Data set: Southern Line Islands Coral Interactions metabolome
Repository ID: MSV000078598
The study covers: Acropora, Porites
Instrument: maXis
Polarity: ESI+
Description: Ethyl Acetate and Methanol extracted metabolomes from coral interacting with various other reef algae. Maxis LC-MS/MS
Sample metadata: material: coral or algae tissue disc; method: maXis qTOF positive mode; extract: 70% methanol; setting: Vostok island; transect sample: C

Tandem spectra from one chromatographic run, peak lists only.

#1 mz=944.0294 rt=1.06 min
794.5530 100
223.0889 88
788.1365 67
706.6240 63
755.1421 63
794.1210 63
833.6441 45
866.6577 45
930.3780 43
881.0373 29
243.7309 12

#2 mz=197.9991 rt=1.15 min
156.9614 100
158.9683 97
138.9528 75
139.9495 69
174.9698 66
120.9556 50
118.9639 38
102.9169 37
157.0116 34
91.0520 30
152.9604 30
179.0087 30
194.9816 29
113.9540 27
137.0683 26
157.9608 25
106.0642 25
116.9308 24
62.0187 22
196.0141 22
177.2077 13
140.9590 9
175.9594 4

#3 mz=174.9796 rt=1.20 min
138.9648 100
138.9470 57
140.9507 54
122.9487 42
128.0234 40
128.0681 37
140.9670 34
120.9508 32
104.0528 31
115.9686 31
156.9635 31
134.9399 31
142.9844 30
157.9709 29
158.9656 28
106.9928 27
116.0629 23
107.1205 11
124.9697 7

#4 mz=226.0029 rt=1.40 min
116.9696 100
176.9748 70
176.9960 45
136.9496 40
138.9619 40
139.1126 39
130.9440 37
156.9759 35
191.9310 35
118.9670 32
120.9508 32
139.9660 32
111.0430 30
126.9668 30
127.9667 28
166.9584 25
177.0463 24
177.0807 11

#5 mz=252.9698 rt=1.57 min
198.9303 100
234.9409 63
104.9744 26
206.9292 25
122.9662 25
232.9645 25
128.9094 24
120.0243 23
183.9096 22
120.9572 22
185.1343 22
222.9195 22
138.9575 20
216.9341 20
154.9310 20
183.7746 20
113.9667 19
180.9203 18
196.9011 17
200.9264 15
184.0068 14
167.9137 10
217.1389 10

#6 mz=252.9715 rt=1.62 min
234.9550 100
198.9283 97
216.9420 59
218.8936 47
212.9247 43
200.9380 40
216.9126 40
224.9362 38
139.0516 37
230.9762 36
194.9095 35
218.9467 35
183.9071 34
180.9179 33
195.9055 33
214.9451 32
219.0615 32
238.9172 32
199.9250 31
205.9000 31
209.9236 31
208.9845 30
216.9208 30
196.9125 29
231.9149 29
136.9216 27
234.9370 23
115.0531 22

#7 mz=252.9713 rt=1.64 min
234.9519 100
198.9297 63
211.0844 48
235.9521 48
178.9395 44
120.9529 41
182.9178 41
212.1760 40
200.9176 38
200.9577 37
218.9324 35
197.9248 34
138.9623 33
202.8951 33
236.9308 33
105.0704 32
138.0488 32
116.9308 31
217.9288 31
222.0944 31
157.9509 29
208.9241 29
126.9802 28
203.9397 28
216.9311 27
214.0967 23
199.9207 20

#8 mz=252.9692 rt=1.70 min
198.9290 100
234.9427 55
235.9514 45
165.9466 31
115.0722 30
252.9668 30
141.9818 28
236.1685 27
196.9376 25
216.9364 25
133.0965 25
141.0016 25
138.9576 24
218.9407 24
155.8765 23
113.9625 23
184.9179 23
168.9264 22
191.9420 21
199.9179 21
196.9096 20
236.9531 19
120.9135 19
129.0701 19
200.9210 19
174.9760 15
217.9346 13
230.9368 13

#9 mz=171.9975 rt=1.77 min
138.9461 100
116.9299 93
156.9613 58
134.9766 45
134.9412 36
108.0555 33
130.0735 30
47.0175 25
90.9019 20
157.1386 14
101.9799 6
139.9940 6

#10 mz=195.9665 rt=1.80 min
138.9525 100
136.9742 47
156.9644 38
174.9738 33
151.0441 30
140.9591 28
115.9622 27
148.9550 27
134.9445 20
170.9216 20
120.9530 19
152.9507 18
156.9918 7
109.0927 7

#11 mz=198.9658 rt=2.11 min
138.9491 100
116.9289 72
137.9463 56
155.0406 49
106.9889 45
122.9446 45
157.0769 44
110.0137 43
93.0689 42
120.9433 39
176.9672 38
101.9442 36
174.9738 36
128.0661 33
140.9525 33
157.9662 33
152.9535 32
155.0802 32
116.9763 31
175.9678 30
134.9425 28
176.9840 28
178.8894 25
156.9702 25
159.0889 18
170.9610 16
157.1143 14
150.9514 11

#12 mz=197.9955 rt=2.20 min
138.9514 100
156.9640 54
158.9722 33
157.9612 31
158.9433 31
174.9726 30
120.9510 29
166.9534 28
106.9909 27
140.9547 27
134.9471 27
150.9636 27
122.9666 26
176.9036 26
112.0037 25
118.9673 24
78.0582 23
122.9489 23
129.9605 23
